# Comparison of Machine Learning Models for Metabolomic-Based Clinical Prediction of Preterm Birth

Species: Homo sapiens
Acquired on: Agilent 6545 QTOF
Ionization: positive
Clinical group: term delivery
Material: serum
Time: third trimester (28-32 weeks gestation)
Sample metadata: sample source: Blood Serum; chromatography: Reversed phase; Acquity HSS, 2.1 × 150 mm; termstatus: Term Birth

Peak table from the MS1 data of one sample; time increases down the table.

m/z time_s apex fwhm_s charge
291.156 409 8.5e2 14 -
210.146 409 2.3e3 4 -
126.549 409 5.4e2 2 -
423.773 409 5.1e2 9 -
339.177 409 4.8e2 10 -
178.123 409 4.7e2 3 -
188.164 410 9.9e2 4 -
292.190 410 6.9e2 6 -
623.359 410 5.3e2 10 -
211.596 410 5.2e2 5 -
475.287 410 4.9e2 9 -
426.250 410 1.7e3 9 2
247.154 410 7.1e2 4 -
345.188 410 5.7e2 6 -
229.143 410 5.0e2 6 -
585.269 411 8.0e2 4 1
448.264 411 1.4e3 9 2
389.213 413 7.8e2 8 -
463.286 413 6.7e2 10 -
315.177 413 3.2e3 3 1
264.159 413 7.9e2 4 -
470.277 413 1.2e3 8 2
369.141 413 5.8e2 6 -
447.271 414 5.2e2 4 -
301.198 415 2.4e3 5 1
259.054 415 1.1e3 3 -
492.289 415 7.9e2 10 -
323.146 415 5.6e2 11 -
202.120 415 5.6e2 3 -
259.085 415 4.8e2 4 -
230.175 415 2.5e3 4 1
157.122 415 2.0e3 4 -
267.156 415 1.2e3 6 -
282.101 415 1.1e3 4 -
212.019 415 7.2e2 4 -
514.302 415 5.8e2 10 -
519.312 415 4.7e2 9 -
125.095 415 2.8e3 3 -
298.073 415 2.4e3 3 1
271.151 415 1.7e3 5 -
153.091 415 1.2e3 4 -
302.044 415 1.2e3 4 -
459.166 415 9.3e2 3 -
149.540 415 8.6e2 5 -
274.049 415 8.0e2 3 -
167.065 415 7.9e2 4 -
465.176 415 7.7e2 3 -
458.159 415 6.9e2 3 -
137.096 415 5.9e2 7 -
132.549 416 1.7e3 4 -
287.080 416 1.4e3 4 -
257.047 416 9.7e2 3 -
471.193 416 9.2e2 3 -
112.036 416 7.5e2 3 -
135.080 416 6.7e2 3 -
162.068 416 6.2e2 5 -
171.101 416 6.1e2 4 -
244.190 416 2.1e3 3 1
142.056 416 2.1e3 4 -
107.086 416 6.8e2 5 -
355.172 416 6.3e2 5 -
281.135 416 5.7e2 6 -
309.061 416 4.9e2 4 -
226.180 416 2.6e3 3 -
249.145 416 1.8e3 7 -
241.119 417 1.6e3 3 -
223.094 417 8.8e2 4 -
433.240 417 6.0e2 9 -
295.151 418 2.0e3 7 -
423.198 418 1.1e3 4 -
158.154 418 9.1e2 4 -
279.039 418 1.3e3 3 -
251.162 418 8.2e2 15 -
163.039 418 5.7e2 4 -
355.208 419 1.4e3 3 -
193.120 419 1.1e3 4 -
256.130 419 8.9e2 4 -
313.161 419 1.4e3 3 -
337.161 420 9.6e2 8 -
265.104 420 1.5e3 3 -
328.247 420 5.6e2 3 -
249.109 420 5.0e2 15 -
316.247 420 6.6e2 3 -
195.099 420 5.9e2 4 -
169.086 420 4.9e2 17 -
237.109 421 2.3e3 4 -
209.151 421 9.7e2 5 -
151.148 421 5.3e2 4 -
186.149 422 6.6e2 5 -
253.140 422 1.9e3 5 -
265.141 423 9.8e2 13 -
259.130 423 6.0e2 6 -
337.197 423 5.0e2 4 -
233.114 424 1.6e3 4 -
313.198 424 9.9e2 4 -
163.075 424 9.7e2 3 -
579.370 425 2.0e3 10 -
381.187 425 5.1e2 14 -
125.986 425 2.0e3 86 -
292.152 425 8.3e2 4 -
88.509 425 6.9e2 84 -
291.119 425 5.0e2 6 -
236.162 425 1.0e3 8 -
292.190 425 7.5e2 3 -
279.156 426 2.8e3 5 1
535.344 426 1.4e3 9 -
191.164 426 6.6e2 4 -
623.396 426 2.4e3 9 1
253.104 426 1.6e3 4 -
251.125 426 1.1e3 7 -
491.316 426 1.1e3 10 1
81.520 426 2.7e3 88 -
142.976 426 6.9e2 14 -
211.093 426 5.5e2 3 -
285.203 427 8.2e2 3 -
219.099 427 6.7e2 4 -
311.182 427 1.3e3 5 -
367.720 427 6.3e2 7 -
668.426 427 6.7e2 9 -
253.177 428 1.8e3 4 -
367.218 428 1.6e3 7 -
585.269 428 7.7e2 4 1
255.156 428 5.3e2 5 -
263.125 429 2.2e3 3 1
667.422 429 2.1e3 9 -
279.120 429 6.5e2 4 -
490.297 429 2.1e3 6 -
389.233 429 2.1e3 8 2
423.199 429 1.8e3 4 -
711.448 429 1.5e3 9 1
270.205 429 4.9e2 3 -
755.474 429 9.7e2 9 -
227.089 429 5.2e2 4 -
185.057 429 5.1e2 3 -
411.245 430 2.2e3 10 2
142.041 430 1.2e3 4 -
117.069 430 8.6e2 4 -
275.124 430 6.4e2 5 -
433.259 430 2.3e3 9 2
145.064 430 1.4e3 4 -
238.104 430 8.2e2 2 -
259.063 430 5.1e2 4 -
359.137 431 3.0e3 4 1
227.059 431 2.6e3 4 -
185.569 431 2.4e3 4 2
328.096 431 2.0e3 4 -
320.183 431 1.7e3 4 1
158.154 431 1.1e3 5 -
602.274 431 9.8e2 3 -
169.594 431 7.0e2 4 -
799.500 431 6.6e2 9 -
355.125 431 5.4e2 4 -
625.261 431 4.7e2 2 -
239.163 431 2.5e3 4 1
171.101 431 2.5e3 3 -
603.280 431 2.2e3 3 1
263.161 431 2.0e3 5 -
382.144 431 1.2e3 5 -
615.308 431 1.1e3 3 1
292.211 431 1.0e3 4 -
609.291 431 9.6e2 3 -
295.158 431 8.5e2 3 -
370.129 431 8.4e2 4 -
221.153 431 8.3e2 4 -
165.056 431 8.1e2 3 -
203.093 431 7.1e2 5 -
376.126 431 6.2e2 4 -
369.123 431 5.9e2 3 -
889.485 431 5.4e2 2 -
284.057 431 5.1e2 4 -
268.085 431 5.0e2 3 -
381.118 431 4.9e2 4 -
125.095 431 1.7e3 4 -
107.085 431 6.4e2 4 -
455.773 432 9.2e2 9 -
301.198 432 1.1e3 12 -
276.129 432 5.6e2 6 -
452.794 432 5.1e2 11 -
477.285 432 1.6e3 9 -
535.286 432 1.2e3 5 1
300.197 432 5.0e2 3 -
373.219 433 2.2e3 5 1
455.271 433 1.8e3 11 -
499.297 433 1.4e3 9 2
626.352 433 1.3e3 4 -
648.334 433 8.9e2 4 1
353.193 433 9.3e2 5 -
430.293 433 8.8e2 3 -
390.225 433 6.4e2 4 -
466.315 433 3.5e3 3 1
521.311 433 1.0e3 8 2
285.166 433 7.8e2 6 -
448.304 433 5.9e2 3 -
252.635 434 1.2e3 3 -
412.283 434 8.3e2 4 -
477.786 434 7.4e2 10 -
543.323 434 7.9e2 9 2
217.120 434 1.1e3 5 -
339.177 434 8.0e2 5 -
531.283 434 6.4e2 3 -
